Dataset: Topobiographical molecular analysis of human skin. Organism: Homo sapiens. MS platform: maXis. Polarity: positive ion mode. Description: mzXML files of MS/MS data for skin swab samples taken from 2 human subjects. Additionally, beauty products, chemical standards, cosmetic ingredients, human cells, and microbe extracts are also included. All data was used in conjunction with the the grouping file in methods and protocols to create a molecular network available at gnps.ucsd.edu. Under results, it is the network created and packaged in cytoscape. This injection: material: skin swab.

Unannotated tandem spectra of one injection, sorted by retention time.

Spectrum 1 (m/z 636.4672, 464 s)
636.460 100% / 133.084 21% / 349.182 12% / 634.426 11% / 102.067 10% / 627.951 9% / 634.495 9% / 628.456 7% / 177.113 7% / 131.070 6% /
95.084 6% / 502.806 5% / 633.462 5% / 111.117 5% / 339.283 5% / 560.403 5% / 139.144 4% / 366.025 4%

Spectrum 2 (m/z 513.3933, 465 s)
504.872 100% / 505.374 77% / 507.352 64% / 505.872 46% / 511.393 31% / 133.085 25% / 177.088 24% / 495.360 23% / 157.119 20% / 485.334 19% /
397.270 17% / 499.225 16% / 506.381 15% / 510.437 14% / 278.043 13% / 507.848 13% / 105.064 13% / 504.301 13%

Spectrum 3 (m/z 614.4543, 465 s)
614.447 100% / 605.935 12% / 612.504 11% / 612.466 9% / 606.431 9% / 133.084 8% / 606.937 6% / 608.404 6% / 359.170 5% / 469.349 4% /
213.110 4% / 336.176 4% / 109.100 4% / 612.402 4% / 141.116 3% / 611.436 3% / 337.103 3% / 256.072 3%

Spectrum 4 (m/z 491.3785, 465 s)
491.374 100% / 482.860 99% / 483.363 79% / 485.337 39% / 483.857 19% / 133.085 17% / 370.733 16% / 485.840 13% / 362.222 12% / 233.175 7% /
363.789 7% / 484.366 7% / 371.231 6% / 373.206 6% / 486.334 6% / 243.152 5% / 457.359 5% / 273.280 5%

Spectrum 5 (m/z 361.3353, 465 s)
163.074 100% / 105.034 27% / 339.216 18% / 164.079 14% / 149.020 8% / 135.047 8% / 235.135 8% / 307.201 8% / 359.255 7% / 106.040 7% /
229.147 7% / 339.905 7% / 117.093 6% / 341.167 6% / 139.116 6% / 165.078 6% / 285.273 6% / 358.239 6%

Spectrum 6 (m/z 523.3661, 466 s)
523.360 100% / 521.341 5% / 309.279 3% / 211.093 2% / 521.213 2% / 177.112 2% / 310.281 2% / 503.399 2% / 315.280 1% / 311.295 1% /
143.106 1% / 203.079 1% / 312.201 1% / 125.101 1% / 313.268 1% / 479.389 1% / 125.057 1% / 204.078 1%

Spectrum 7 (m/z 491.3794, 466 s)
482.861 100% / 491.375 89% / 483.361 44% / 485.337 30% / 485.838 25% / 483.864 25% / 133.087 12% / 370.736 11% / 102.068 11% / 474.344 10% /
362.229 8% / 486.352 6% / 147.116 6% / 221.137 6% / 313.309 6% / 233.170 6% / 427.354 6% / 475.366 6%

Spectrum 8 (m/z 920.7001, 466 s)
920.688 100% / 789.989 12% / 677.975 9% / 565.961 7% / 321.927 6% / 453.950 6% / 904.663 4% / 903.662 4% / 319.931 3% / 250.910 3% /
248.916 3% / 563.963 3% / 657.981 2% / 678.967 2% / 133.085 2% / 175.990 2% / 566.938 2% / 236.961 2%

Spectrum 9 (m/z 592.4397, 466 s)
592.434 100% / 583.919 19% / 584.423 10% / 133.085 9% / 177.112 5% / 586.898 4% / 585.415 4% / 515.386 3% / 586.396 3% / 584.930 2% /
577.439 2% / 437.246 2% / 517.341 2% / 102.068 2% / 465.318 2% / 589.420 2% / 555.433 2% / 131.069 2%

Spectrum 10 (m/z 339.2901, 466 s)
337.105 100% / 339.288 94% / 163.073 8% / 203.091 8% / 139.106 8% / 189.010 8% / 249.105 8% / 304.308 7% / 337.198 6%

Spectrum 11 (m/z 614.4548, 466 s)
612.507 100% / 605.926 77% / 133.087 66% / 606.433 41% / 109.107 36% / 317.173 34% / 611.909 28% / 490.296 27% / 593.439 27% / 331.266 26% /
295.195 25% / 463.291 25% / 611.745 25% / 176.981 24% / 605.770 24% / 606.947 24% / 141.114 23% / 229.008 23%

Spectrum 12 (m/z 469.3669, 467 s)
460.846 100% / 463.325 63% / 469.360 44% / 461.347 43% / 461.848 21% / 463.825 17% / 133.085 10% / 340.209 10% / 462.350 8% / 351.201 7% /
348.722 7% / 177.109 6% / 232.129 5% / 313.310 5% / 464.328 5% / 466.350 5% / 351.702 4% / 409.346 4%

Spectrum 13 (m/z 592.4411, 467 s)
592.434 100% / 583.919 16% / 584.422 9% / 133.086 7% / 177.111 6% / 584.924 6% / 586.400 5% / 144.073 4% / 295.688 4% / 102.066 4% /
295.187 4% / 515.411 4% / 221.134 3% / 511.447 3% / 573.400 3% / 178.112 2% / 459.793 2% / 361.728 2%

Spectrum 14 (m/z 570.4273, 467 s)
570.420 100% / 562.409 21% / 561.906 20% / 133.085 10% / 568.440 8% / 436.777 6% / 349.177 4% / 177.110 4% / 562.911 4% / 564.884 4% /
564.382 4% / 144.076 3% / 123.118 3% / 97.101 3% / 95.083 3% / 565.396 3% / 117.091 2% / 301.159 2%

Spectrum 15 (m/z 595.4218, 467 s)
592.938 100% / 592.432 91% / 593.435 44% / 584.417 31% / 583.919 24% / 133.084 13% / 586.891 10% / 585.416 9% / 123.119 9% / 459.294 8% /
575.456 7% / 515.389 7% / 586.402 7% / 587.400 6% / 591.909 6% / 312.292 6% / 593.182 6% / 386.215 6%

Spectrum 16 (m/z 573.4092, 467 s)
570.423 100% / 570.921 81% / 571.423 62% / 561.905 35% / 562.406 28% / 562.910 19% / 564.384 17% / 133.085 12% / 177.111 10% / 564.892 9% /
299.152 6% / 539.391 6% / 102.070 5% / 313.271 5% / 540.402 4% / 553.393 4% / 421.321 4% / 565.379 4%

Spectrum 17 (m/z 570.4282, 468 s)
561.906 100% / 562.410 54% / 564.384 28% / 562.909 20% / 133.087 20% / 568.441 10% / 568.476 10% / 564.880 9% / 102.067 7% / 539.398 6% /
124.081 6% / 199.124 6% / 144.077 6% / 327.197 6% / 485.255 5% / 398.811 5% / 377.293 5% / 436.772 5%

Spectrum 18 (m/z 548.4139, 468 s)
548.407 100% / 539.893 32% / 540.393 22% / 542.371 13% / 540.898 9% / 133.083 8% / 542.873 8% / 177.113 6% / 354.787 4% / 414.757 4% /
471.363 3% / 199.124 3% / 102.067 3% / 124.080 3% / 531.428 3% / 415.265 3% / 221.137 2% / 134.088 2%

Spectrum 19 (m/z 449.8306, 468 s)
449.824 100% / 441.312 82% / 438.833 59% / 439.334 46% / 441.814 31% / 318.194 27% / 329.187 26% / 329.693 24% / 447.341 22% / 447.853 17% /
377.210 17% / 442.321 16% / 430.316 16% / 276.152 15% / 326.712 14% / 318.704 14% / 439.846 14% / 442.814 14%

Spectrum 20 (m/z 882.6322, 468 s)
882.620 100% / 879.667 24% / 878.665 22% / 880.677 4% / 231.190 3% / 877.653 3% / 483.316 2% / 360.183 2% / 573.280 2% / 123.082 2% /
443.267 2% / 862.647 2% / 112.085 2% / 126.062 2% / 371.246 2% / 579.404 2% / 619.108 2% / 229.065 2%

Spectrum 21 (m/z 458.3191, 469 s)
361.329 100% / 362.332 33% / 151.095 28% / 378.362 6% / 363.335 6% / 133.086 5% / 195.121 4% / 313.279 4% / 456.367 3% / 441.318 3% /
299.293 3% / 456.284 3% / 111.115 2% / 124.083 2% / 152.098 2% / 443.372 2% / 163.058 2% / 177.114 2%

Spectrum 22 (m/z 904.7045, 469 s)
904.695 100% / 173.153 7% / 231.192 6% / 463.268 4% / 383.309 4% / 887.667 3% / 289.228 3% / 838.581 3% / 888.673 3% / 233.177 2% /
174.155 2% / 347.281 2% / 837.594 2% / 384.309 2% / 485.253 2% / 901.588 2% / 123.115 2% / 232.197 2%

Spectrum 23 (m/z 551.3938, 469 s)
548.909 100% / 548.407 99% / 551.387 91% / 549.409 72% / 539.894 53% / 540.396 43% / 540.899 30% / 542.869 21% / 542.373 20% / 133.085 18% /
177.110 13% / 471.362 9% / 265.160 9% / 531.377 7% / 541.396 7% / 543.374 7% / 111.117 7% / 349.177 7%

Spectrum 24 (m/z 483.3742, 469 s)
481.359 100% / 227.126 58% / 171.097 51% / 189.110 45% / 125.094 28% / 228.131 28% / 406.386 26% / 436.371 25% / 480.369 25% / 444.264 21% /
142.938 19% / 383.309 19% / 385.321 19% / 98.107 16% / 111.117 16% / 143.043 15% / 177.111 15% / 196.122 15%

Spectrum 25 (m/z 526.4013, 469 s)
526.395 100% / 517.881 52% / 523.361 42% / 524.363 36% / 518.381 34% / 520.359 18% / 518.883 15% / 520.860 14% / 133.084 7% / 177.110 5% /
384.235 5% / 276.157 4% / 349.184 4% / 392.749 4% / 97.100 4% / 102.066 3% / 178.116 3% / 507.424 3%

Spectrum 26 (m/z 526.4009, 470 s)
517.883 100% / 518.383 59% / 523.358 39% / 520.859 26% / 520.357 25% / 524.362 25% / 518.883 24% / 133.085 20% / 221.138 8% / 177.113 8% /
393.249 7% / 521.359 7% / 519.383 7% / 395.228 5% / 392.746 5% / 509.377 4% / 265.158 4% / 384.237 4%

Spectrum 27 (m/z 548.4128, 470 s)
548.407 100% / 539.893 46% / 542.874 14% / 540.396 13% / 471.365 12% / 133.088 11% / 525.291 11% / 339.330 10% / 540.896 10% / 177.112 10% /
545.357 8% / 414.769 7% / 546.357 7% / 354.778 7% / 376.803 7% / 439.262 7% / 533.404 7% / 375.191 7%

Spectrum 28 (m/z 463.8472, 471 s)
383.312 100% / 384.314 27% / 455.326 21% / 214.154 15% / 453.354 11% / 455.829 11% / 452.845 9% / 243.177 7% / 173.153 7% / 461.361 7% /
453.851 6% / 117.089 6% / 115.112 5% / 272.196 5% / 231.188 5% / 456.328 5% / 174.151 5% / 347.278 4%

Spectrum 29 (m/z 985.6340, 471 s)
485.250 100% / 486.255 27% / 383.313 11% / 109.100 9% / 985.627 8% / 463.266 8% / 523.361 7% / 973.711 6% / 97.102 6% / 241.078 6% /
509.336 6% / 178.113 5% / 367.948 5% / 277.112 5% / 311.218 5% / 487.254 5% / 981.605 5% / 177.108 5%

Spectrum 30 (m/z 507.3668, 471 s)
504.381 100% / 495.868 100% / 504.883 96% / 496.370 83% / 498.346 70% / 507.360 68% / 498.846 51% / 505.384 35% / 496.869 31% / 133.085 29% /
499.348 18% / 373.212 16% / 497.375 12% / 370.734 10% / 362.222 10% / 177.111 9% / 383.309 8% / 437.233 8%

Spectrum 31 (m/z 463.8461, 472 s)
383.312 100% / 455.327 69% / 173.151 36% / 452.847 31% / 384.314 29% / 455.826 28% / 243.174 21% / 214.155 17% / 453.347 16% / 115.110 16% /
231.193 16% / 272.193 13% / 456.325 12% / 453.852 11% / 269.721 10% / 327.751 8% / 185.131 7% / 330.245 7%

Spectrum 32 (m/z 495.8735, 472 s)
495.866 100% / 362.215 39% / 265.161 26% / 287.174 26% / 459.279 26% / 373.211 24% / 133.083 20% / 295.686 19% / 177.109 19% / 370.734 19% /
439.334 19% / 320.194 17% / 383.353 17% / 463.298 17% / 493.815 14% / 295.218 13% / 493.292 13% / 243.144 13%

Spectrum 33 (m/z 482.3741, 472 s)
473.855 100% / 474.360 60% / 476.332 46% / 482.369 46% / 476.830 37% / 474.856 21% / 348.718 14% / 340.208 12% / 133.085 11% / 477.335 11% /
465.342 10% / 383.313 10% / 351.197 8% / 111.116 8% / 463.395 7% / 221.136 7% / 177.109 6% / 349.223 6%

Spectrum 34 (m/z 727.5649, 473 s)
133.085 100% / 313.310 77% / 221.138 74% / 177.112 71% / 353.214 56% / 309.191 54% / 265.163 51% / 314.313 49% / 97.099 43% / 357.334 41% /
503.307 41% / 161.116 34% / 225.253 34% / 459.273 32% / 725.517 30% / 365.124 26% / 369.231 26% / 724.504 25%

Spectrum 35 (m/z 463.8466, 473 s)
455.326 100% / 173.153 82% / 455.827 61% / 452.848 54% / 454.821 54% / 454.318 51% / 383.311 50% / 214.153 46% / 453.355 44% / 115.110 43% /
272.195 32% / 243.175 28% / 233.173 25% / 384.310 20% / 340.204 16% / 456.333 15% / 329.189 15% / 270.217 15%

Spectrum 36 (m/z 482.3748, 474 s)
473.854 100% / 476.332 64% / 474.354 42% / 476.834 32% / 463.396 17% / 474.858 13% / 340.208 13% / 351.201 13% / 405.347 11% / 475.356 10% /
276.151 9% / 254.143 9% / 477.337 9% / 348.718 8% / 243.154 8% / 133.083 8% / 465.340 8% / 340.711 7%

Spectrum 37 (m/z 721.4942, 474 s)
721.484 100% / 719.477 5% / 201.087 4% / 301.160 4% / 719.522 4% / 642.524 3% / 281.088 3% / 452.837 3% / 147.114 3% / 177.090 3% /
479.282 3% / 217.079 3% / 227.129 3% / 313.273 3% / 352.135 3% / 704.551 3% / 117.069 3% / 219.208 3%

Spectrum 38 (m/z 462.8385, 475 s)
454.319 100% / 455.323 76% / 452.340 48% / 452.843 48% / 462.835 44% / 455.826 44% / 173.153 36% / 454.819 36% / 451.839 35% / 115.111 30% /
453.849 27% / 214.153 25% / 272.194 23% / 453.348 22% / 383.313 21% / 460.862 21% / 329.188 21% / 243.174 19%

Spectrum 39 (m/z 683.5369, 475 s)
133.083 100% / 177.110 93% / 680.471 78% / 221.139 61% / 313.306 55% / 450.306 46% / 467.351 43% / 243.152 40% / 325.104 40% / 459.283 40% /
639.502 39% / 227.123 37% / 167.068 36% / 195.060 36% / 203.141 36% / 335.189 36% / 354.223 36% / 604.444 36%

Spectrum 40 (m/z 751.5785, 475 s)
751.573 100% / 173.152 12% / 117.091 10% / 749.533 9% / 743.055 7% / 175.130 6% / 116.114 5% / 231.195 5% / 115.109 4% / 749.411 4% /
118.093 3% / 233.172 3% / 234.179 3% / 424.332 3% / 289.234 3% / 174.157 2% / 255.153 2% / 735.510 2%

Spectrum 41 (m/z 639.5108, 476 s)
639.503 100% / 133.085 66% / 177.111 65% / 313.307 24% / 415.253 22% / 221.136 21% / 134.088 16% / 265.163 16% / 357.336 14% / 559.424 12% /
358.332 12% / 371.226 12% / 309.193 11% / 416.261 10% / 117.091 9% / 225.258 9% / 314.315 9% / 141.111 8%

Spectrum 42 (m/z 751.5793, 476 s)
751.571 100% / 173.152 17% / 115.112 14% / 117.090 12% / 233.171 6% / 749.405 6% / 743.562 6% / 749.526 5% / 234.176 4% / 327.758 4% /
743.061 4% / 231.191 4% / 255.163 3% / 175.133 3% / 365.140 3% / 744.085 3% / 749.481 3% / 337.105 3%

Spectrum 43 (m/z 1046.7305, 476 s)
311.294 100% / 529.277 88% / 1046.720 42% / 530.272 39% / 531.276 31% / 312.296 28% / 110.111 11% / 461.287 11% / 125.093 10% / 201.087 10% /
195.115 10% / 177.005 9% / 227.192 9% / 574.294 9% / 969.636 9% / 251.123 8% / 523.268 8% / 129.050 7%

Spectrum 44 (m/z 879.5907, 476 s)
879.582 100% / 819.583 16% / 877.542 12% / 527.383 9% / 217.123 9% / 529.286 9% / 194.106 8% / 530.281 8% / 605.457 8% / 121.063 8% /
123.042 8% / 143.071 8% / 228.203 7% / 393.146 7% / 224.151 7% / 227.132 7% / 287.076 7% / 449.332 7%

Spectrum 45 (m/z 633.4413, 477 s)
633.432 100% / 631.472 9% / 224.131 5% / 631.747 5% / 289.233 5% / 210.115 4% / 165.093 4% / 201.163 4% / 416.250 4% / 538.448 4% /
554.466 4% / 215.124 4% / 242.153 4% / 254.192 4% / 134.085 4% / 177.116 4% / 351.255 4% / 537.440 3%

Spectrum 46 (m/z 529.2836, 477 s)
529.276 100% / 450.410 21% / 311.290 10% / 245.135 9% / 313.266 8% / 173.089 6% / 243.153 6% / 119.089 5% / 131.082 5% / 135.079 5% /
361.274 5% / 111.073 5% / 241.149 5% / 335.306 5% / 492.382 5% / 149.132 4% / 250.261 4% / 382.295 4%

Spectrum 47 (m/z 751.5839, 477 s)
117.089 100% / 173.153 84% / 115.111 53% / 233.174 43% / 231.195 25% / 749.401 24% / 175.134 22% / 289.234 21% / 743.061 19% / 746.027 18% /
371.234 17% / 290.235 16% / 749.535 16% / 743.559 16% / 441.269 15% / 234.176 15% / 291.211 14% / 365.139 13%

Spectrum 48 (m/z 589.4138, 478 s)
589.406 100% / 510.433 12% / 289.216 7% / 511.425 6% / 529.277 5% / 587.427 5% / 554.407 4% / 586.412 4% / 206.139 4% / 311.293 4% /
419.314 4% / 493.452 4% / 541.280 4% / 586.456 4% / 147.049 3% / 315.183 3% / 177.111 3% / 529.178 3%

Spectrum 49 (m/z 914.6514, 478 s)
311.292 100% / 914.643 55% / 312.298 11% / 897.610 6% / 898.629 6% / 258.169 5% / 910.662 5% / 776.544 4% / 912.634 4% / 217.144 4% /
775.560 4% / 175.101 4% / 505.248 4% / 911.639 4% / 99.047 3% / 227.198 3% / 524.296 3% / 123.044 3%

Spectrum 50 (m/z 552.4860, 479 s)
552.483 100% / 133.085 23% / 177.111 18% / 507.425 18% / 508.424 17% / 313.306 14% / 427.340 13% / 327.202 12% / 471.366 7% / 221.137 7% /
328.209 7% / 269.285 6% / 357.333 6% / 225.258 5% / 428.335 5% / 314.311 4% / 283.175 4% / 509.430 4%

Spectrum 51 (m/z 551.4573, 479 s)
507.424 100% / 551.449 98% / 133.084 89% / 327.199 73% / 177.113 60% / 427.335 60% / 508.430 54% / 221.140 52% / 283.175 44% / 471.360 38% /
313.310 36% / 314.310 29% / 472.364 28% / 135.103 25% / 549.379 24% / 239.148 24% / 357.335 22% / 134.085 19%

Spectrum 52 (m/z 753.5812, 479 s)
751.574 100% / 752.074 89% / 173.153 66% / 231.194 50% / 115.111 39% / 269.718 37% / 753.575 36% / 214.153 36% / 233.173 30% / 117.091 26% /
298.738 26% / 743.560 26% / 289.237 25% / 243.180 22% / 301.214 21% / 743.061 21% / 327.761 19% / 744.061 19%

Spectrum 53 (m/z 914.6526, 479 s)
311.293 100% / 914.640 80% / 897.608 18% / 912.636 15% / 910.652 15% / 776.575 12% / 312.299 12% / 911.654 11% / 529.278 10% / 135.121 8% /
485.233 8% / 178.086 8% / 203.164 7% / 227.194 7% / 314.291 7% / 759.511 7% / 775.555 7% / 209.064 7%

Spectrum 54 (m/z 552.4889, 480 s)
552.483 100% / 507.422 28% / 508.435 19% / 471.365 16% / 427.340 15% / 313.305 9% / 133.082 8% / 549.350 8% / 526.429 8% / 508.300 7% /
549.387 7% / 221.152 6% / 311.293 6% / 419.387 6% / 327.200 6% / 357.332 6% / 109.102 6% / 168.108 6%

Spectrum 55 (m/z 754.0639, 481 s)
752.074 100% / 751.573 97% / 173.152 15% / 115.110 10% / 743.054 6% / 117.089 6% / 233.175 5% / 231.194 4% / 743.559 4% / 298.742 3% /
752.372 3% / 133.084 2% / 365.133 2% / 407.295 2% / 751.810 2% / 174.157 2% / 463.366 2% / 744.068 2%

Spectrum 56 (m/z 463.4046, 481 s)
463.399 100% / 239.148 91% / 133.085 85% / 419.373 39% / 177.111 32% / 195.122 16% / 313.308 12% / 225.259 12% / 420.382 11% / 240.151 11% /
151.095 10% / 141.163 9% / 134.087 9% / 221.139 8% / 155.179 7% / 357.336 6% / 117.090 6% / 226.258 6%

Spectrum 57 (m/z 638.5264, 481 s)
638.519 100% / 621.491 61% / 622.498 16% / 371.228 10% / 133.084 9% / 623.497 8% / 559.414 7% / 221.142 6% / 177.111 6% / 309.183 6% /
181.190 6% / 339.322 6% / 635.490 6% / 327.197 5% / 265.164 5% / 533.430 4% / 173.151 4% / 635.926 4%

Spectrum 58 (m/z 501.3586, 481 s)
501.352 100% / 405.356 27% / 406.361 18% / 177.091 9% / 405.710 8% / 141.109 8% / 151.966 8% / 173.151 8% / 498.362 8% / 179.069 7% /
499.403 7% / 233.179 7% / 261.162 7% / 287.167 7% / 319.234 7% / 449.353 7% / 499.357 7% / 133.081 7%

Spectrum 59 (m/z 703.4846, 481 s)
337.100 100% / 700.557 55% / 365.138 50% / 163.077 37% / 603.446 37% / 640.884 37% / 366.127 36% / 195.149 34% / 585.425 34% / 189.111 33% /
195.068 32% / 341.296 32% / 700.469 32% / 237.066 30% / 468.974 30% / 177.111 29% / 190.086 29% / 245.001 29%

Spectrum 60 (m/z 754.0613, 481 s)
752.073 100% / 751.573 97% / 754.050 78% / 173.153 18% / 115.111 10% / 743.062 7% / 231.195 6% / 233.175 5% / 117.090 5% / 743.561 5% /
744.063 5% / 175.132 4% / 174.156 3% / 327.755 3% / 751.419 3% / 751.476 3% / 291.214 3% / 745.530 3%
